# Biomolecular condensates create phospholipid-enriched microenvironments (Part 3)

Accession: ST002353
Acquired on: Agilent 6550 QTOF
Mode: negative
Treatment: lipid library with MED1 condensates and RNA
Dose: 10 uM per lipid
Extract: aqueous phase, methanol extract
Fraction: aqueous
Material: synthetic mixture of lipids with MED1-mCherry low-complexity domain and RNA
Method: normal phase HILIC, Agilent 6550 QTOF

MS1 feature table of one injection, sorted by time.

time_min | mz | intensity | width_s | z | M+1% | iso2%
0.20 | 823.994 | 5.4e3 | 27 | - | - | -
0.25 | 994.935 | 4.4e3 | 8 | - | - | -
0.30 | 1265.979 | 4.5e3 | 22 | - | - | -
0.33 | 228.940 | 6.3e3 | 21 | - | - | -
0.45 | 1021.958 | 6.1e3 | 22 | - | - | -
0.45 | 1094.929 | 5.0e3 | 10 | - | - | -
0.46 | 1026.922 | 5.8e3 | 25 | - | - | -
0.61 | 334.030 | 3.8e4 | 4 | - | - | -
0.61 | 207.000 | 3.8e4 | 14 | - | - | -
0.63 | 675.038 | 3.5e4 | 9 | - | - | -
0.63 | 182.991 | 3.4e4 | 14 | - | - | -
0.63 | 286.999 | 3.3e4 | 12 | - | - | -
0.63 | 193.087 | 3.3e4 | 13 | - | - | -
0.63 | 331.026 | 3.1e4 | 8 | - | - | -
0.63 | 351.005 | 3.0e4 | 13 | - | - | -
0.63 | 242.989 | 2.8e4 | 14 | - | - | -
0.63 | 259.002 | 2.4e4 | 5 | - | - | -
0.64 | 207.139 | 3.1e4 | 15 | - | - | -
0.64 | 638.091 | 3.1e4 | 14 | - | - | -
0.64 | 276.996 | 3.0e4 | 14 | - | - | -
0.64 | 416.034 | 3.0e4 | 8 | - | - | -
0.64 | 309.002 | 2.6e4 | 7 | - | - | -
0.64 | 394.994 | 2.5e4 | 5 | - | - | -
0.66 | 277.180 | 3.5e4 | 13 | - | - | -
0.66 | 251.129 | 3.2e4 | 14 | - | - | -
0.66 | 353.000 | 3.1e4 | 12 | - | - | -
0.66 | 503.001 | 2.6e4 | 10 | - | - | -
0.66 | 250.996 | 2.5e4 | 6 | - | - | -
0.66 | 645.076 | 2.5e4 | 6 | - | - | -
0.68 | 244.989 | 3.4e4 | 14 | - | - | -
0.68 | 236.140 | 3.3e4 | 12 | - | - | -
0.68 | 192.992 | 3.2e4 | 15 | - | - | -
0.68 | 129.092 | 3.1e4 | 11 | - | - | -
0.68 | 293.890 | 2.6e4 | 7 | - | - | -
0.69 | 154.948 | 3.1e4 | 13 | - | - | -
0.69 | 314.050 | 3.0e4 | 10 | - | - | -
0.69 | 159.066 | 2.8e4 | 12 | - | - | -
0.69 | 286.911 | 2.6e4 | 7 | - | - | -
0.71 | 143.107 | 3.8e4 | 15 | - | - | -
0.71 | 94.981 | 2.9e4 | 10 | - | - | -
0.73 | 173.000 | 3.2e4 | 14 | - | - | -
0.73 | 170.992 | 2.9e4 | 13 | - | - | -
0.74 | 88.004 | 3.8e4 | 15 | - | - | -
0.74 | 171.067 | 3.2e4 | 13 | - | - | -
0.74 | 445.995 | 3.1e4 | 11 | - | - | -
0.74 | 508.054 | 2.6e4 | 9 | - | - | -
0.76 | 220.990 | 3.5e4 | 15 | - | - | -
0.76 | 708.087 | 3.2e4 | 9 | - | - | -
0.78 | 142.996 | 2.6e4 | 13 | - | - | -
0.79 | 158.106 | 3.4e4 | 14 | - | - | -
0.79 | 143.082 | 2.8e4 | 6 | - | - | -
0.79 | 134.895 | 2.7e4 | 4 | - | - | -
0.79 | 135.971 | 2.7e4 | 14 | - | - | -
0.81 | 290.099 | 3.4e4 | 14 | - | - | -
0.89 | 601.259 | 3.5e4 | 14 | - | - | -
0.89 | 486.191 | 2.8e4 | 5 | - | - | -
0.91 | 677.118 | 3.6e4 | 11 | - | - | -
1.01 | 462.963 | 3.5e4 | 14 | - | - | -
1.01 | 425.109 | 2.9e4 | 19 | - | - | -
1.02 | 411.093 | 3.2e4 | 21 | - | - | -
1.04 | 591.338 | 2.7e4 | 12 | - | - | -
1.04 | 367.229 | 2.3e4 | 12 | - | - | -
1.09 | 212.980 | 3.9e4 | 26 | - | - | -
1.12 | 551.970 | 2.0e4 | 9 | - | - | -
1.14 | 337.185 | 3.6e4 | 15 | - | - | -
1.14 | 209.012 | 3.3e4 | 19 | - | - | -
1.14 | 245.986 | 2.9e4 | 24 | - | - | -
1.14 | 667.391 | 2.7e4 | 14 | - | - | -
1.14 | 283.136 | 2.5e4 | 16 | - | - | -
1.14 | 223.027 | 2.4e4 | 16 | - | - | -
1.14 | 465.931 | 2.0e4 | 9 | - | - | -
1.14 | 654.376 | 1.3e4 | 8 | - | - | -
1.14 | 605.145 | 1.3e4 | 10 | - | - | -
1.16 | 152.987 | 2.7e4 | 15 | - | - | -
1.16 | 615.261 | 1.6e4 | 12 | - | - | -
1.16 | 307.193 | 1.1e4 | 5 | - | - | -
1.17 | 223.064 | 1.7e4 | 14 | - | - | -
1.17 | 181.018 | 1.7e4 | 13 | - | - | -
1.17 | 267.053 | 1.5e4 | 13 | - | - | -
1.17 | 595.312 | 1.4e4 | 9 | - | - | -
1.17 | 181.993 | 1.2e4 | 8 | - | - | -
1.17 | 711.302 | 1.0e4 | 7 | - | - | -
1.19 | 377.200 | 3.8e4 | 6 | - | - | -
1.19 | 565.987 | 2.4e4 | 5 | - | - | -
1.19 | 641.206 | 1.4e4 | 8 | - | - | -
1.19 | 298.032 | 1.3e4 | 7 | - | - | -
1.19 | 687.008 | 1.3e4 | 9 | - | - | -
1.19 | 317.027 | 1.3e4 | 8 | - | - | -
1.19 | 216.968 | 1.3e4 | 8 | - | - | -
1.19 | 718.416 | 1.2e4 | 13 | - | - | -
1.19 | 324.173 | 1.1e4 | 8 | - | - | -
1.19 | 655.223 | 1.1e4 | 8 | - | - | -
1.19 | 268.016 | 9.1e3 | 6 | - | - | -
1.19 | 361.019 | 8.7e3 | 5 | - | - | -
1.21 | 253.001 | 2.7e4 | 16 | - | - | -
1.21 | 580.005 | 2.2e4 | 4 | - | - | -
1.21 | 313.053 | 1.9e4 | 13 | - | - | -
1.21 | 347.004 | 1.9e4 | 10 | - | - | -
1.21 | 594.022 | 1.6e4 | 16 | - | - | -
1.21 | 445.066 | 1.6e4 | 7 | - | - | -
